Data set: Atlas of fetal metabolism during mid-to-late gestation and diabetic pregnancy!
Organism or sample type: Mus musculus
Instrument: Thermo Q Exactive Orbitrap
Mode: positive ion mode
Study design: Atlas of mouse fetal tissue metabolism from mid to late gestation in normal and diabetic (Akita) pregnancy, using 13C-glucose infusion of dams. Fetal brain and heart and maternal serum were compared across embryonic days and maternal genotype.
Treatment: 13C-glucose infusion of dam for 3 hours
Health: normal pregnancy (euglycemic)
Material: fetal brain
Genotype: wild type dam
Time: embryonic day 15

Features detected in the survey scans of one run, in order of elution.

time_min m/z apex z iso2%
3.26 206.0666 2.0e4 - -
3.26 192.1555 2.0e4 - -
3.26 262.1433 1.6e4 - -
3.32 220.0964 3.3e4 - -
3.32 274.1644 1.9e4 - -
3.32 133.0793 1.7e4 - -
3.32 215.1752 1.5e4 - -
3.37 220.1319 5.6e4 - -
3.37 113.0347 4.4e4 - -
3.37 220.1396 3.7e4 - -
3.37 479.1911 3.4e4 - -
3.37 212.1089 2.8e4 - -
3.37 253.2634 1.6e4 - -
3.37 227.1021 1.6e4 - -
3.37 256.1175 1.5e4 - -
3.42 258.0733 1.5e5 1 -
3.42 220.1553 1.4e5 - -
3.42 220.0842 1.4e5 - -
3.42 246.1139 1.2e5 - -
3.42 217.1182 7.2e4 - -
3.42 217.0820 5.3e4 - -
3.42 165.1134 3.1e4 - -
3.42 220.0999 2.9e4 - -
3.42 277.1834 2.2e4 - -
3.42 262.1926 2.0e4 - -
3.42 191.0482 1.7e4 - -
3.42 173.0806 1.7e4 - -
3.42 167.1064 1.6e4 - -
3.42 238.1796 1.4e4 - -
3.42 138.1275 1.3e4 - -
3.48 220.1089 1.6e5 - -
3.48 220.1064 1.4e5 - -
3.48 220.0337 1.3e5 - -
3.48 256.1651 1.2e5 1 -
3.48 184.0965 1.1e5 1 -
3.48 453.1866 1.1e5 1 -
3.48 165.0860 8.8e4 - -
3.48 220.0931 3.9e4 - -
3.48 98.0234 3.8e4 - -
3.48 264.0812 3.2e4 - -
